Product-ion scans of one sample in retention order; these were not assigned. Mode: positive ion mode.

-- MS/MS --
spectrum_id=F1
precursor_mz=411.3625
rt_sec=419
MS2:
97.0916 = 5.0
111.0394 = 3.6
139.9969 = 4.8
175.0990 = 4.2
176.1151 = 7.3
198.0609 = 5.7
219.2097 = 3.5
236.9524 = 3.6
247.2384 = 4.4
257.0424 = 9.6
261.8898 = 4.5
262.8904 = 3.6
282.9613 = 3.6
353.1718 = 5.8
355.8255 = 5.2
363.0557 = 3.5
364.2144 = 5.1
370.3036 = 3.6
377.7797 = 8.0
378.2646 = 6.1
379.2623 = 4.1
379.9485 = 5.8
380.7778 = 8.3
381.2756 = 3.6
383.8786 = 3.9
386.2771 = 3.9
388.7753 = 12.0
389.2880 = 7.9
389.7702 = 4.1
395.0693 = 3.6
397.7885 = 4.2
401.2802 = 3.8
407.3072 = 4.1
409.0844 = 6.4
409.2771 = 6.3
411.3624 = 100.0

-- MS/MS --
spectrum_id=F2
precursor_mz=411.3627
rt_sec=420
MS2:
81.0631 = 2.3
116.0720 = 2.9
122.1014 = 2.9
156.9892 = 2.8
171.1188 = 3.1
175.1243 = 2.6
181.0529 = 2.5
186.0202 = 2.4
189.1275 = 2.4
223.1019 = 2.6
243.1688 = 2.8
265.1396 = 3.3
275.2707 = 6.6
276.2735 = 3.1
279.9176 = 2.4
377.2714 = 4.5
378.2753 = 3.9
378.7808 = 3.4
379.7740 = 4.6
380.6771 = 2.6
384.9543 = 4.3
386.0614 = 2.7
386.2775 = 3.8
386.7745 = 3.2
387.7949 = 3.8
388.7820 = 10.4
389.2834 = 5.4
390.0644 = 3.0
390.2611 = 3.5
398.2746 = 3.6
407.1903 = 3.5
407.3060 = 5.5
407.9846 = 2.8
409.0855 = 7.2
409.2673 = 2.9
411.3619 = 100.0

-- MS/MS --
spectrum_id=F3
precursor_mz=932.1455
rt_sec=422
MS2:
81.0259 = 19.9
99.0790 = 11.0
101.0856 = 12.6
156.0985 = 14.6
159.1454 = 11.8
175.1311 = 10.6
186.1233 = 14.6
186.1442 = 15.0
244.1369 = 17.9
258.1575 = 13.4
261.1324 = 13.4
273.1862 = 10.6
302.7104 = 13.0
305.2294 = 10.2
331.2361 = 10.6
371.2316 = 10.6
389.2539 = 11.8
474.8628 = 11.4
564.3762 = 15.9
621.4572 = 10.2
647.9719 = 11.8
737.5258 = 10.2
793.5447 = 13.8
823.2210 = 13.0
849.7629 = 13.0
869.3457 = 11.8
909.6242 = 11.8
912.2026 = 9.8
921.1440 = 10.6
928.1406 = 20.3
928.6545 = 33.7
929.1577 = 43.5
929.5887 = 11.8
929.6542 = 37.4
930.6397 = 32.5
932.1413 = 100.0

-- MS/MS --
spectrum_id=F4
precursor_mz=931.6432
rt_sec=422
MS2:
83.0817 = 4.5
157.1198 = 7.7
215.1435 = 4.5
233.1718 = 4.9
235.1644 = 4.5
244.1633 = 5.0
273.1862 = 8.6
323.2240 = 6.8
331.1546 = 6.5
331.2479 = 4.5
361.0343 = 4.9
380.7699 = 4.7
387.2528 = 7.0
387.2863 = 5.8
389.2554 = 12.1
418.7776 = 5.8
448.3109 = 4.5
477.3426 = 4.5
492.9439 = 4.5
563.3645 = 9.2
595.6089 = 4.9
679.4580 = 7.9
737.4963 = 4.9
738.6061 = 4.9
795.5293 = 5.6
843.5483 = 4.7
854.9725 = 5.4
921.1508 = 6.3
928.1367 = 6.3
928.1745 = 10.3
928.2571 = 4.9
928.6516 = 7.7
929.1612 = 25.4
929.6498 = 28.1
930.1000 = 8.5
931.6419 = 100.0

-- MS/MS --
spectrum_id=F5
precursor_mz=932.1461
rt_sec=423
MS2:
87.0394 = 4.2
115.0704 = 7.2
117.0861 = 5.1
186.1256 = 5.8
233.1832 = 6.1
235.1587 = 2.7
244.1609 = 3.3
264.1807 = 2.8
287.1852 = 3.2
293.2186 = 3.1
313.1832 = 3.4
331.2285 = 4.0
349.2596 = 3.4
390.2639 = 3.1
428.1925 = 3.1
447.3177 = 2.7
563.3654 = 4.4
564.4037 = 3.3
579.3187 = 3.1
621.4259 = 4.9
679.4753 = 2.9
688.8964 = 2.9
693.4343 = 2.8
737.4968 = 4.3
738.4967 = 2.7
777.5355 = 3.1
853.5989 = 3.9
856.4275 = 3.4
912.6295 = 3.6
929.1602 = 20.1
929.2783 = 3.0
929.6647 = 24.3
929.8421 = 3.1
930.1754 = 13.1
930.6427 = 21.4
932.1459 = 100.0

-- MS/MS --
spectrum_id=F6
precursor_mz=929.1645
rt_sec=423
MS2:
157.1050 = 15.6
159.1337 = 18.4
175.1343 = 18.4
186.1245 = 26.2
215.1456 = 19.6
228.0202 = 15.1
231.2064 = 15.1
233.1690 = 31.3
255.2249 = 15.1
335.0445 = 14.0
339.2327 = 22.4
349.7539 = 19.0
445.3308 = 20.7
447.2936 = 15.6
505.3320 = 17.3
534.3718 = 14.0
534.9025 = 20.1
563.3729 = 34.6
564.3658 = 15.6
572.4308 = 21.8
588.8907 = 15.6
598.9774 = 14.5
679.4628 = 16.2
728.9754 = 15.1
795.5292 = 21.2
848.6168 = 15.1
851.5736 = 19.6
891.9404 = 16.2
911.5404 = 14.5
912.6246 = 14.5
913.6679 = 15.6
920.1116 = 14.5
920.6456 = 15.6
925.6219 = 16.8
926.7018 = 19.0
929.1625 = 100.0

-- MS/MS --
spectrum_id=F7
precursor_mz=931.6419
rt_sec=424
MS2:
101.0948 = 3.3
117.0887 = 3.4
145.0412 = 2.3
157.1256 = 3.4
175.1298 = 4.2
179.0626 = 1.9
186.1134 = 2.7
215.1400 = 3.1
273.1825 = 4.3
291.2158 = 2.2
302.2158 = 3.7
330.7156 = 2.0
361.2798 = 2.6
389.2634 = 3.9
411.2702 = 2.0
448.2975 = 2.9
505.3345 = 2.0
506.3353 = 3.4
661.4378 = 2.8
681.4536 = 2.2
737.4899 = 7.6
738.4983 = 2.0
795.5353 = 2.5
796.5688 = 5.9
849.9292 = 2.3
853.6077 = 3.6
866.1087 = 2.7
866.6404 = 2.0
903.7853 = 2.1
911.6381 = 3.7
912.6313 = 2.7
928.1786 = 2.1
929.1675 = 10.2
929.4761 = 2.6
929.6621 = 10.7
931.6414 = 100.0

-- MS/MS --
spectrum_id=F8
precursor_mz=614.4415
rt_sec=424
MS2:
87.0365 = 26.5
99.0749 = 22.1
108.0801 = 60.2
115.0673 = 21.1
117.0864 = 21.4
137.1042 = 33.0
157.1234 = 12.9
175.1286 = 25.9
185.1119 = 9.9
186.1211 = 23.1
215.1441 = 18.7
215.2190 = 9.9
223.0609 = 100.0
224.0638 = 26.5
224.1709 = 11.6
225.0347 = 17.0
225.0631 = 22.8
233.1765 = 25.9
235.1567 = 20.4
244.1641 = 16.7
248.0317 = 10.5
253.8397 = 10.2
289.2881 = 12.6
298.0845 = 10.5
299.0594 = 17.7
329.9072 = 12.6
371.1093 = 11.2
389.2513 = 12.9
398.7730 = 12.6
400.1985 = 10.5
447.2903 = 13.6
505.3375 = 21.8
514.3501 = 12.9
563.3770 = 12.9
586.9286 = 10.5
590.0305 = 14.6

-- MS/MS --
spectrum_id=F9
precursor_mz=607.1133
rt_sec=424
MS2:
99.0763 = 18.7
101.0921 = 13.7
108.0800 = 46.5
115.0696 = 26.3
117.0855 = 85.1
118.0892 = 24.6
137.1029 = 30.4
157.1114 = 12.6
166.1291 = 36.3
175.1276 = 100.0
184.9942 = 7.6
204.1497 = 19.0
215.1575 = 8.8
232.0255 = 10.8
233.1745 = 58.5
251.0225 = 9.1
251.1873 = 11.7
253.1909 = 7.9
261.0812 = 8.2
271.1964 = 7.9
291.2205 = 15.8
309.2191 = 7.6
310.2269 = 8.8
329.1640 = 8.5
337.1145 = 12.3
354.3560 = 8.8
386.2141 = 9.4
386.9403 = 8.5
425.3093 = 10.2
438.2948 = 8.2
438.7882 = 10.8
483.3646 = 12.0
541.3940 = 9.4
601.4590 = 8.2
603.4841 = 14.6
604.4800 = 28.4

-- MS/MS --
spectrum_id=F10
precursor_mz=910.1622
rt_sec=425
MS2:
87.0363 = 23.9
99.0742 = 49.5
101.0913 = 31.5
108.0837 = 20.7
115.0697 = 54.0
117.0858 = 59.4
137.1019 = 37.7
157.1210 = 28.4
159.1323 = 9.2
166.1252 = 22.5
173.1153 = 9.4
175.1297 = 100.0
176.1310 = 9.4
195.1486 = 10.3
204.1515 = 26.4
215.1624 = 11.4
224.1729 = 12.5
233.1741 = 98.4
253.1958 = 10.0
262.1966 = 41.5
291.2165 = 65.4
291.7179 = 16.3
309.2276 = 10.7
320.2395 = 16.3
329.2392 = 12.9
349.2582 = 15.8
349.7608 = 15.4
367.2698 = 14.1
387.2838 = 9.8
407.3054 = 38.4
425.3158 = 11.6
483.3566 = 11.2
523.3872 = 12.5
541.4074 = 13.8
715.5198 = 10.3
773.5634 = 12.0

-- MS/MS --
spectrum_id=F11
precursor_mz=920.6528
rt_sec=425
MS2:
99.0751 = 47.9
101.0906 = 39.1
117.0874 = 56.0
157.1038 = 25.7
157.1201 = 40.1
175.1305 = 67.1
186.1219 = 71.0
206.1383 = 26.0
215.1434 = 49.8
233.1726 = 92.8
244.1647 = 64.8
262.1963 = 28.7
264.1814 = 22.8
273.1891 = 100.0
293.1990 = 24.1
302.2090 = 40.7
313.1986 = 40.7
331.2266 = 49.2
331.7272 = 26.0
360.7461 = 22.2
389.2584 = 38.8
418.8009 = 27.0
447.3089 = 44.0
503.3170 = 22.5
505.3324 = 28.0
534.3839 = 24.8
563.3929 = 22.2
621.4199 = 33.5
679.4715 = 50.5
737.5051 = 61.9
738.5073 = 32.3
795.5511 = 35.2
853.5894 = 36.5
916.6371 = 22.8
917.1328 = 27.0
917.6240 = 22.5

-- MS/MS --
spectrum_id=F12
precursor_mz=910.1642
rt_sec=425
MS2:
87.0380 = 20.3
99.0758 = 43.5
101.0902 = 27.5
108.0827 = 25.2
115.0691 = 39.8
117.0862 = 84.4
137.1033 = 32.3
157.1193 = 39.4
166.1275 = 21.1
173.1146 = 15.6
175.1302 = 100.0
176.1325 = 20.1
195.1458 = 26.6
204.1511 = 28.6
224.1677 = 16.2
231.1592 = 12.4
233.1738 = 90.0
234.1762 = 17.1
253.1920 = 13.3
262.1941 = 51.2
271.1998 = 14.6
273.2094 = 14.2
291.2170 = 48.9
291.7236 = 24.9
292.2219 = 19.4
309.2290 = 19.4
320.2419 = 28.4
349.2569 = 42.5
350.2630 = 18.8
367.2734 = 19.2
407.3030 = 28.1
425.3162 = 16.2
483.3535 = 28.6
541.3885 = 13.7
599.4391 = 25.9
773.5583 = 12.8

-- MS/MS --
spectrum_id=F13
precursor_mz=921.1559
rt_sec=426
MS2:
99.0747 = 33.1
101.0910 = 36.8
117.0882 = 49.1
157.1191 = 43.3
159.1355 = 21.2
175.1296 = 69.3
176.1353 = 24.2
186.1212 = 100.0
215.1446 = 71.1
233.1783 = 54.0
234.1765 = 27.0
235.1618 = 24.8
244.1680 = 42.9
273.1920 = 37.4
291.2167 = 35.9
300.2299 = 28.8
302.2125 = 38.4
302.7068 = 32.5
328.7476 = 20.9
331.2027 = 27.6
389.2660 = 38.0
447.2956 = 23.6
505.3309 = 31.3
563.3741 = 36.2
621.4152 = 67.2
622.4254 = 32.2
679.4536 = 76.7
680.4723 = 22.4
737.5001 = 60.1
795.5538 = 71.5
796.5534 = 22.1
853.5878 = 40.2
854.5830 = 21.5
911.6268 = 23.3
912.6361 = 27.9
917.6380 = 22.4

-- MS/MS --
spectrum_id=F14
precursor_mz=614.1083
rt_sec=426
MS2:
81.0250 = 18.8
87.0378 = 13.7
99.0749 = 12.2
108.0837 = 10.4
115.0717 = 14.2
117.0872 = 29.9
137.1024 = 28.1
157.1203 = 16.0
166.1279 = 8.6
175.1261 = 18.2
186.1212 = 11.1
195.1489 = 17.7
195.8058 = 13.2
209.0112 = 7.4
215.1466 = 22.9
223.0347 = 6.6
223.0638 = 100.0
223.0922 = 9.1
225.0408 = 47.2
226.0529 = 11.1
233.1710 = 16.5
243.0552 = 6.3
244.1631 = 10.4
291.2103 = 6.8
297.0818 = 12.9
299.0636 = 7.9
300.0576 = 6.6
303.9489 = 6.4
330.8553 = 7.1
389.2556 = 10.7
398.2867 = 9.1
429.2822 = 7.1
447.2936 = 9.6
485.3455 = 10.6
505.3335 = 16.8
521.0537 = 6.9

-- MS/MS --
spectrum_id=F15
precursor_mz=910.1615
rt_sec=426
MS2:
87.0372 = 12.2
99.0763 = 26.9
101.0900 = 30.9
108.0795 = 19.1
115.0700 = 20.7
117.0862 = 63.6
137.1010 = 30.2
157.1206 = 26.9
159.1336 = 14.3
166.1241 = 32.9
175.1300 = 100.0
176.1342 = 8.1
195.1488 = 12.2
204.1509 = 52.1
215.1619 = 18.4
233.1749 = 99.8
234.1763 = 8.3
262.1962 = 44.2
271.2011 = 9.0
273.2070 = 8.2
291.2173 = 48.3
291.7150 = 8.4
309.2266 = 12.3
311.2346 = 7.6
320.2393 = 17.9
349.2564 = 40.2
367.2728 = 9.7
378.2741 = 11.2
407.3009 = 7.8
483.3499 = 10.1
484.3506 = 9.8
541.3906 = 15.4
599.4391 = 14.0
655.4764 = 8.8
657.4726 = 8.2
715.5244 = 10.9

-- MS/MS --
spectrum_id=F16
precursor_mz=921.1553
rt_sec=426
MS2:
99.0753 = 36.5
101.0892 = 23.4
117.0873 = 88.6
157.1177 = 47.3
175.1298 = 100.0
186.1203 = 78.4
197.1129 = 23.6
206.1376 = 20.2
215.1436 = 48.1
233.1698 = 38.7
244.1638 = 69.2
273.1861 = 69.5
291.2137 = 32.2
302.2042 = 75.2
302.7083 = 23.1
313.1988 = 27.9
331.2322 = 48.7
331.7317 = 20.2
340.2344 = 21.1
360.7515 = 27.6
369.2530 = 21.1
389.2598 = 46.1
447.2908 = 56.4
505.3401 = 34.2
506.3374 = 20.2
563.3722 = 44.2
621.4232 = 26.5
622.4235 = 22.8
679.4559 = 44.7
737.4982 = 77.2
795.5463 = 48.7
796.5373 = 21.9
853.5955 = 21.1
911.6227 = 28.8
917.1246 = 25.4
921.1539 = 21.9

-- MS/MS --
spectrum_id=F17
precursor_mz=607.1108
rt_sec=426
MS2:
81.0629 = 7.6
87.0391 = 26.5
99.0718 = 19.9
101.0902 = 12.0
108.0809 = 77.9
117.0874 = 91.9
137.1032 = 37.6
157.1197 = 22.4
159.1375 = 8.8
166.1244 = 47.2
173.1113 = 7.6
175.1295 = 100.0
176.1303 = 13.3
195.1506 = 20.9
204.1539 = 17.2
223.0685 = 12.5
224.1722 = 6.9
230.9752 = 8.4
233.1757 = 29.7
234.1657 = 9.1
251.1793 = 11.3
262.1946 = 7.4
291.2149 = 16.2
297.0695 = 7.1
303.0405 = 7.9
327.3356 = 6.9
328.9809 = 7.9
343.0266 = 6.9
350.2645 = 7.1
368.2773 = 8.8
425.3087 = 18.4
461.8107 = 6.9
466.3133 = 6.6
603.4858 = 13.0
605.4089 = 14.2
605.4927 = 10.1

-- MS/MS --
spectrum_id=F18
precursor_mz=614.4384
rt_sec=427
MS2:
81.0226 = 8.2
99.0723 = 17.8
108.0805 = 26.7
117.0845 = 28.0
118.0901 = 9.5
137.1054 = 32.1
159.1367 = 8.5
166.1249 = 23.6
175.1337 = 21.3
186.1236 = 11.7
195.1492 = 17.4
195.1702 = 8.2
215.1475 = 28.0
223.0622 = 100.0
223.0905 = 10.0
224.0645 = 19.5
224.1686 = 19.3
225.0424 = 60.6
226.0522 = 15.6
227.0234 = 12.8
233.1772 = 10.4
253.8448 = 24.1
291.2218 = 12.1
297.0774 = 12.2
297.1122 = 15.2
299.0599 = 23.4
300.0675 = 13.5
302.2074 = 14.1
320.2425 = 8.7
349.2547 = 10.6
389.2350 = 10.6
389.2646 = 12.1
429.2798 = 8.0
447.2920 = 22.1
505.3337 = 17.6
563.3724 = 16.9

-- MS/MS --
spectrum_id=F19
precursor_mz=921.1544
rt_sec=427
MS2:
99.0755 = 43.9
101.0898 = 43.7
117.0864 = 75.4
157.1020 = 15.5
157.1229 = 14.3
159.1311 = 20.3
175.1289 = 29.6
186.1224 = 43.7
215.1461 = 38.8
233.1748 = 56.2
244.1653 = 76.7
262.1950 = 21.3
264.1869 = 13.6
273.1854 = 100.0
291.2190 = 19.8
302.2082 = 58.3
302.7071 = 28.4
331.2231 = 40.8
331.7316 = 19.8
360.2539 = 27.5
369.2532 = 16.9
389.2694 = 33.1
418.2968 = 14.0
447.3011 = 46.9
447.8209 = 15.6
476.8314 = 21.3
505.3481 = 36.2
563.3812 = 25.3
621.4234 = 36.8
679.4610 = 36.2
735.4825 = 14.9
737.5036 = 41.4
738.4874 = 16.6
795.5384 = 33.9
853.5828 = 34.8
921.1581 = 20.3

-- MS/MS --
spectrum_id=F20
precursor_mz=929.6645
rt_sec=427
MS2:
81.0250 = 10.3
99.0758 = 13.8
117.0874 = 9.9
157.0867 = 7.3
157.1215 = 11.7
166.1290 = 12.8
175.1303 = 26.4
186.1228 = 15.1
207.1382 = 7.6
215.1462 = 15.7
244.1643 = 14.1
273.1672 = 7.3
302.2084 = 17.0
331.2130 = 8.0
331.2301 = 10.5
389.2472 = 16.8
447.2982 = 11.5
503.3864 = 9.4
505.3399 = 8.0
506.3432 = 9.2
563.3765 = 19.5
565.8535 = 7.6
621.4242 = 12.8
622.4295 = 13.0
679.4495 = 16.8
680.4647 = 12.4
737.4897 = 17.6
795.5479 = 7.6
797.5469 = 8.2
844.8457 = 7.3
853.5840 = 12.8
887.9952 = 7.6
911.6306 = 15.5
926.6927 = 11.3
927.6809 = 14.5
929.6699 = 100.0

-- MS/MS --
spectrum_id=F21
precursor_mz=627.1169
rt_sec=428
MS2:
97.0609 = 7.0
99.0763 = 5.7
101.0917 = 6.4
108.0810 = 11.9
115.0725 = 11.4
117.0866 = 15.6
118.0923 = 6.3
137.1029 = 20.3
156.0709 = 5.6
175.0874 = 5.3
175.1306 = 15.9
194.1036 = 9.6
225.0410 = 5.3
232.1105 = 25.0
233.1107 = 15.9
233.1718 = 30.1
234.1745 = 9.0
244.1648 = 5.4
247.8202 = 9.4
266.9966 = 5.3
269.9319 = 5.7
271.1317 = 5.7
291.2090 = 6.6
328.1812 = 16.9
345.8838 = 5.3
386.2219 = 7.4
415.2617 = 5.7
467.7850 = 7.2
503.3019 = 5.9
505.3324 = 6.4
541.0151 = 5.6
603.4012 = 5.9
623.0350 = 24.9
623.9753 = 7.2
624.0352 = 100.0
625.0577 = 9.6

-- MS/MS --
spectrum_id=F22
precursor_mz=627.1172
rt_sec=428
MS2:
88.0423 = 8.4
99.0749 = 9.5
101.0909 = 10.0
108.0791 = 14.3
115.0684 = 9.8
117.0869 = 19.1
137.0993 = 31.2
155.0765 = 13.1
167.1338 = 7.2
193.7762 = 15.5
195.1467 = 13.3
204.1565 = 8.8
213.1187 = 17.6
225.0563 = 7.6
232.1121 = 18.3
233.1702 = 19.5
244.1633 = 10.5
247.0520 = 10.2
247.8292 = 11.7
251.8156 = 10.7
261.1380 = 12.6
267.1755 = 9.5
267.8475 = 7.6
290.1530 = 17.4
291.7172 = 9.0
292.2169 = 7.8
297.0773 = 6.9
349.2638 = 10.5
358.2044 = 9.0
371.2574 = 8.4
386.2240 = 18.6
541.9982 = 10.0
563.3794 = 12.8
623.0352 = 12.8
624.0302 = 100.0
625.0439 = 15.3

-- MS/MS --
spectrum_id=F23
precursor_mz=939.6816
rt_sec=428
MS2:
99.0741 = 14.8
101.0923 = 12.3
108.0805 = 23.6
117.0866 = 36.1
137.1035 = 10.5
157.1207 = 40.4
159.1311 = 24.6
166.1224 = 23.3
175.1315 = 100.0
195.1498 = 32.6
204.1521 = 25.6
215.1513 = 13.5
233.1738 = 51.9
234.1727 = 14.0
261.1497 = 12.0
262.1330 = 15.3
262.1940 = 16.8
290.1550 = 19.0
291.2179 = 70.7
291.7205 = 12.3
320.2375 = 18.8
333.2551 = 12.8
349.2499 = 16.3
378.2784 = 16.0
387.2869 = 17.5
407.2948 = 13.3
416.3051 = 17.8
416.7993 = 14.0
425.3083 = 14.0
532.3949 = 12.3
599.4338 = 13.8
773.5761 = 13.8
774.5699 = 11.8
936.6168 = 11.3
937.6184 = 18.8
938.1168 = 25.3

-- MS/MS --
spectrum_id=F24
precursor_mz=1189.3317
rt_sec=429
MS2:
226.0400 = 7.0
239.0959 = 25.1
266.9990 = 7.5
285.0080 = 15.4
295.1004 = 9.6
297.0855 = 10.4
299.0621 = 36.5
301.0613 = 7.6
355.0693 = 100.0
356.0708 = 38.4
357.0703 = 26.9
359.0322 = 33.5
360.0309 = 13.9
361.0278 = 12.1
371.1036 = 70.9
372.1059 = 13.9
373.0770 = 10.1
415.0403 = 8.5
429.0917 = 68.3
430.0905 = 32.4
431.0868 = 29.8
432.0817 = 7.4
445.1204 = 48.8
446.1195 = 13.1
447.1097 = 20.4
503.1065 = 21.9
504.1074 = 9.9
577.1332 = 6.5
800.1848 = 6.8
1111.2987 = 16.5
1112.2797 = 14.0
1113.2906 = 9.0
1114.2920 = 8.9
1171.3167 = 6.5
1172.3094 = 6.5
1174.3319 = 8.0

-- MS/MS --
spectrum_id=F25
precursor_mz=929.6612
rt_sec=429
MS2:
99.0757 = 7.9
117.0856 = 23.1
157.1091 = 12.6
157.1191 = 18.2
175.1264 = 11.2
186.1132 = 15.5
215.1473 = 8.7
234.1716 = 8.1
262.2029 = 15.7
292.2166 = 7.9
302.2044 = 11.6
329.2083 = 7.2
331.2323 = 10.7
371.2565 = 8.1
389.2567 = 7.9
416.3098 = 7.0
445.2916 = 11.0
447.3051 = 12.0
505.3299 = 20.0
506.3340 = 10.1
561.3568 = 8.1
563.3724 = 19.4
564.3775 = 8.3
621.4233 = 22.3
701.4860 = 9.1
737.5166 = 16.1
738.5169 = 9.5
795.5517 = 16.7
853.5594 = 8.3
853.6197 = 7.9
891.3233 = 7.0
892.9875 = 7.0
911.5853 = 7.6
926.6908 = 10.7
927.1580 = 7.0
929.6647 = 100.0

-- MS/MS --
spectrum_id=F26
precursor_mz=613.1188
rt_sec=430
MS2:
79.0580 = 7.5
87.0392 = 10.4
108.0827 = 9.5
115.0694 = 6.7
117.0874 = 8.2
118.0934 = 6.7
137.1030 = 19.9
157.1200 = 14.9
175.1311 = 14.6
186.1229 = 14.2
195.1454 = 14.3
195.8030 = 6.7
206.1404 = 7.2
215.1527 = 8.8
223.0618 = 100.0
224.0635 = 11.4
224.1703 = 5.8
225.0421 = 52.2
227.0386 = 8.6
233.1731 = 10.4
273.1634 = 5.6
297.0776 = 13.6
299.0607 = 23.0
300.0709 = 6.7
301.0592 = 7.7
315.0015 = 5.8
337.2429 = 5.4
349.2594 = 5.9
355.0700 = 6.7
371.0956 = 10.3
389.2567 = 9.3
425.3153 = 5.6
429.0916 = 8.6
503.3161 = 6.1
505.3259 = 7.0
564.3824 = 13.7

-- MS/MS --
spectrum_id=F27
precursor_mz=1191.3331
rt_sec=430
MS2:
223.0657 = 6.9
225.0398 = 8.7
239.0950 = 25.8
240.0938 = 8.3
285.0063 = 14.5
297.0871 = 14.6
299.0609 = 26.4
341.0181 = 9.0
355.0701 = 100.0
356.0741 = 25.4
357.0662 = 16.4
359.0271 = 31.0
360.0304 = 12.2
371.1021 = 72.6
372.0998 = 29.3
373.0948 = 24.3
415.0394 = 12.5
417.0275 = 7.4
429.0882 = 50.8
430.0937 = 24.0
431.0902 = 16.7
445.1205 = 40.1
446.1182 = 15.8
447.1144 = 16.9
503.1096 = 23.4
504.1063 = 14.6
505.1129 = 10.7
519.1341 = 11.1
520.1326 = 9.4
577.1235 = 7.2
651.1427 = 11.1
1111.2778 = 16.3
1112.3010 = 9.4
1113.2903 = 14.2
1114.2916 = 18.8
1173.3322 = 13.1

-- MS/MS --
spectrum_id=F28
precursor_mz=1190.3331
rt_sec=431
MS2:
223.0616 = 17.3
225.0422 = 22.3
239.0934 = 32.7
281.0545 = 11.1
285.0078 = 14.4
295.1038 = 11.6
299.0602 = 55.0
300.0675 = 15.0
341.0171 = 12.4
355.0701 = 100.0
356.0651 = 28.9
357.0721 = 11.3
359.0286 = 42.1
371.1009 = 94.7
372.1009 = 43.2
373.0988 = 21.4
429.0902 = 85.8
430.0914 = 36.1
431.0891 = 17.7
432.0843 = 17.6
445.1161 = 73.7
446.1218 = 24.2
447.1139 = 13.2
503.1053 = 26.8
504.1033 = 13.4
505.0995 = 17.4
519.1471 = 11.5
577.1385 = 10.3
651.1395 = 10.5
1112.2715 = 16.0
1113.2648 = 19.8
1114.2891 = 17.1
1171.3204 = 11.0
1172.3447 = 11.5
1173.3185 = 13.1
1174.3451 = 11.3

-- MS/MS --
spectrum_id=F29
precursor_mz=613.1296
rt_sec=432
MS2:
87.0392 = 6.2
101.0548 = 4.5
108.0824 = 4.8
115.0704 = 6.5
117.0899 = 6.8
137.1070 = 5.3
157.1182 = 7.5
175.1288 = 9.5
186.1212 = 7.1
215.1496 = 7.2
223.0633 = 100.0
224.0604 = 15.8
225.0433 = 33.0
227.0379 = 8.0
233.1707 = 4.1
260.1839 = 5.6
297.0809 = 13.2
298.0856 = 7.0
299.0631 = 28.6
300.0627 = 9.5
301.0632 = 5.4
355.0723 = 19.4
371.1000 = 13.1
372.1096 = 4.5
447.2961 = 12.0
519.0483 = 6.7
521.0486 = 4.3
563.3832 = 4.6

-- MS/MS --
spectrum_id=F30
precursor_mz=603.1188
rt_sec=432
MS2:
108.0781 = 9.7
117.0862 = 16.0
175.1314 = 20.9
191.0493 = 4.5
194.9871 = 4.5
195.1469 = 4.9
210.9919 = 6.2
213.0038 = 8.8
214.0068 = 4.3
214.9799 = 5.9
223.0595 = 28.7
225.0395 = 7.8
226.0610 = 4.3
227.0211 = 8.7
247.0189 = 6.3
267.0725 = 4.2
268.0942 = 5.8
281.1104 = 7.2
297.0762 = 5.9
299.0584 = 5.5
300.0555 = 4.5
367.2676 = 4.0
380.8892 = 4.8
519.0629 = 5.9
588.9471 = 4.0
601.4874 = 100.0

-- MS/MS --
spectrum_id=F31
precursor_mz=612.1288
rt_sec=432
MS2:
99.0716 = 7.3
101.0954 = 10.2
108.0838 = 18.4
135.0996 = 6.4
137.1008 = 13.9
157.1242 = 5.8
166.1220 = 8.3
175.1308 = 17.7
195.8028 = 10.9
204.1522 = 12.6
206.1371 = 10.7
215.1485 = 25.6
223.0625 = 100.0
224.0634 = 26.7
225.0418 = 80.1
226.0405 = 12.8
235.1499 = 6.2
262.1968 = 10.7
281.0509 = 7.0
285.8699 = 7.0
297.0930 = 11.1
299.0600 = 51.1
300.0656 = 21.2
301.0660 = 12.8
355.0708 = 15.4
369.2516 = 6.6
371.1010 = 12.4
373.1101 = 5.8
410.9358 = 7.1
419.0111 = 7.7
476.4038 = 10.0
502.3892 = 7.1
505.3397 = 7.3
519.0462 = 7.0
528.9760 = 5.8
537.9791 = 6.0

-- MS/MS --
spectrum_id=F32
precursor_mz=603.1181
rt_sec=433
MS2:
99.0750 = 4.2
117.0850 = 9.3
151.0175 = 4.2
166.1251 = 4.9
175.1321 = 10.8
194.9944 = 5.6
196.9694 = 5.7
197.0110 = 13.6
199.0237 = 5.1
199.9959 = 5.2
210.9854 = 4.8
213.0036 = 7.7
223.0360 = 4.3
223.0613 = 24.2
224.0663 = 10.0
225.0380 = 5.7
229.0051 = 10.2
229.9977 = 6.0
231.0200 = 6.9
233.9934 = 4.5
248.0139 = 5.9
249.0106 = 4.3
263.0661 = 4.3
277.8796 = 4.0
281.0582 = 4.5
281.1039 = 11.1
283.0986 = 7.9
297.0893 = 20.5
299.0663 = 9.3
301.0488 = 7.4
372.0984 = 4.3
561.0154 = 4.2
574.9704 = 4.3
601.4903 = 100.0

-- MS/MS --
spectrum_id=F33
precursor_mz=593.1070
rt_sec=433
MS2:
84.0508 = 7.2
162.9812 = 7.2
200.9286 = 5.9
223.0624 = 100.0
224.0614 = 43.8
225.0419 = 75.1
226.0439 = 12.2
227.0393 = 12.4
239.0967 = 8.3
243.0521 = 5.2
265.2536 = 5.6
297.0784 = 11.3
298.0820 = 9.3
299.0608 = 21.7
300.0673 = 8.8
301.0574 = 8.6
309.3314 = 13.8
310.1777 = 9.3
310.3058 = 7.0
328.8974 = 6.8
355.0751 = 47.2
356.0733 = 9.0
371.0887 = 8.8
372.1006 = 10.4
392.9236 = 9.3
412.2189 = 5.9
456.3863 = 5.6
471.0391 = 6.8
488.9144 = 5.6
494.0277 = 5.2
534.0100 = 5.6
534.0626 = 5.2
573.2178 = 5.4
580.0288 = 9.5
586.9313 = 8.1
590.4448 = 7.0

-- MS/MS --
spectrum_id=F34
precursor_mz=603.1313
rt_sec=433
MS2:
99.0754 = 5.6
115.0709 = 8.0
117.0875 = 7.2
137.1015 = 4.4
160.9814 = 5.1
166.1248 = 5.4
175.1330 = 11.0
196.0066 = 5.6
197.0108 = 10.5
213.0063 = 12.1
223.0622 = 32.2
224.0607 = 7.6
225.0431 = 11.7
225.0599 = 10.3
228.9994 = 13.9
233.0026 = 7.0
233.1721 = 9.5
267.0934 = 11.6
286.0053 = 6.2
297.0853 = 8.3
299.0628 = 13.3
300.0573 = 4.5
355.0767 = 4.8
587.5562 = 4.3
593.0558 = 6.1
601.4868 = 100.0

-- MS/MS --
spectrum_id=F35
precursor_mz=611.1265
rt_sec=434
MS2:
108.0821 = 4.1
117.0852 = 9.1
178.9617 = 4.6
185.0881 = 4.8
195.7976 = 5.1
209.0097 = 5.0
222.0530 = 4.1
223.0619 = 100.0
223.0912 = 4.8
224.0631 = 17.0
225.0420 = 18.9
227.0161 = 5.0
227.0368 = 4.1
233.1761 = 10.6
239.0918 = 4.2
262.1896 = 6.7
273.1895 = 4.2
292.2208 = 6.7
297.0818 = 10.7
299.0601 = 22.7
310.3278 = 4.5
355.0616 = 6.8
371.1042 = 8.0
429.0027 = 4.1
429.0448 = 4.1
503.2094 = 4.4
519.0608 = 7.1
560.0339 = 4.6
607.5840 = 4.1

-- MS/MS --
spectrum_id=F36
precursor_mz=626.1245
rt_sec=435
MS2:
175.1323 = 4.8
223.0624 = 4.8
622.0307 = 15.8
623.0321 = 100.0
624.0346 = 19.8

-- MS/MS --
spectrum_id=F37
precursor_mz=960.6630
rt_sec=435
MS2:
186.1176 = 12.3
216.1720 = 6.0
218.9302 = 7.1
225.0407 = 7.1
245.1660 = 6.8
295.1016 = 5.8
349.2692 = 5.0
397.2712 = 6.8
447.2775 = 5.5
474.3498 = 5.8
505.3286 = 8.1
514.8576 = 5.8
531.4523 = 6.0
554.0053 = 5.3
563.9006 = 5.8
619.3933 = 7.6
621.4067 = 6.0
622.4320 = 6.8
650.4703 = 7.1
677.4379 = 6.8
680.3848 = 5.5
738.9517 = 5.5
795.5391 = 18.1
854.5883 = 8.6
867.5669 = 5.3
874.5652 = 5.5
902.9693 = 6.5
911.6126 = 5.3
920.9797 = 6.3
921.0939 = 5.8
957.1703 = 12.6
957.6722 = 11.1
958.1727 = 19.1
958.6884 = 20.1
959.1497 = 11.1
960.6595 = 100.0

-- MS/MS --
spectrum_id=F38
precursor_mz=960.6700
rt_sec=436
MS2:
99.0747 = 6.1
101.0849 = 6.4
206.1385 = 6.1
215.0877 = 6.6
217.1375 = 7.9
223.0533 = 6.1
229.1395 = 5.9
260.1303 = 7.1
302.1997 = 6.6
313.7172 = 7.4
360.2504 = 6.1
419.0023 = 7.4
429.2836 = 5.6
445.2691 = 7.1
446.1520 = 5.9
486.2993 = 8.9
519.0539 = 5.6
521.8566 = 8.7
559.2789 = 5.6
606.8275 = 6.1
622.3826 = 7.1
622.4261 = 8.4
658.9717 = 5.6
678.4557 = 5.6
679.4838 = 9.9
737.5009 = 7.4
786.5155 = 5.9
795.5404 = 9.4
796.5202 = 6.4
911.6010 = 8.4
912.6916 = 6.9
956.7015 = 5.9
957.7025 = 13.5
958.1912 = 16.8
958.6874 = 26.2
960.6643 = 100.0

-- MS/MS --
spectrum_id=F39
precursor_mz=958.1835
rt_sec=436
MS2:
117.0849 = 48.3
157.1134 = 41.4
173.1063 = 37.9
181.0251 = 39.6
186.1246 = 62.1
195.1513 = 72.4
199.0049 = 43.1
215.1473 = 48.3
233.1679 = 100.0
251.1866 = 44.8
281.0548 = 41.4
360.0472 = 43.1
373.0805 = 41.4
380.2639 = 37.9
386.7817 = 39.6
451.0401 = 43.1
485.9926 = 39.6
507.3291 = 37.9
515.3986 = 48.3
546.4915 = 43.1
563.3789 = 70.7
619.3900 = 74.1
645.0953 = 48.3
649.8080 = 55.2
680.4782 = 51.7
710.9807 = 48.3
795.3919 = 37.9
834.9577 = 37.9
835.0867 = 43.1
853.6020 = 41.4
854.5690 = 43.1
890.1072 = 51.7
895.6574 = 48.3
949.5870 = 37.9
952.4893 = 44.8
958.1790 = 98.3

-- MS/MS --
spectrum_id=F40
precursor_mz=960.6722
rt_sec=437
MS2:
101.0953 = 5.6
123.1106 = 5.2
159.1328 = 11.8
175.1302 = 5.4
216.1482 = 6.2
231.1626 = 5.6
235.1600 = 5.8
285.0016 = 5.4
291.2163 = 6.4
297.1607 = 5.8
341.1917 = 5.8
355.0672 = 7.6
430.0888 = 6.2
448.2915 = 5.2
481.7948 = 7.2
489.0446 = 5.8
505.3384 = 18.8
505.8622 = 5.6
506.3425 = 9.1
522.0707 = 5.2
563.3762 = 9.3
621.4177 = 8.7
650.9409 = 5.4
679.4613 = 7.6
719.4938 = 5.6
737.4706 = 8.3
737.5026 = 6.8
756.0414 = 6.2
813.1540 = 5.2
835.5840 = 5.4
853.5909 = 5.4
911.6384 = 7.2
957.4861 = 5.8
958.1824 = 21.3
958.6868 = 28.9
960.6631 = 100.0

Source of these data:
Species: Homo sapiens
MS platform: maXis
Clinical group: healthy
Material: skin
Study: DrugMetabolism
Repository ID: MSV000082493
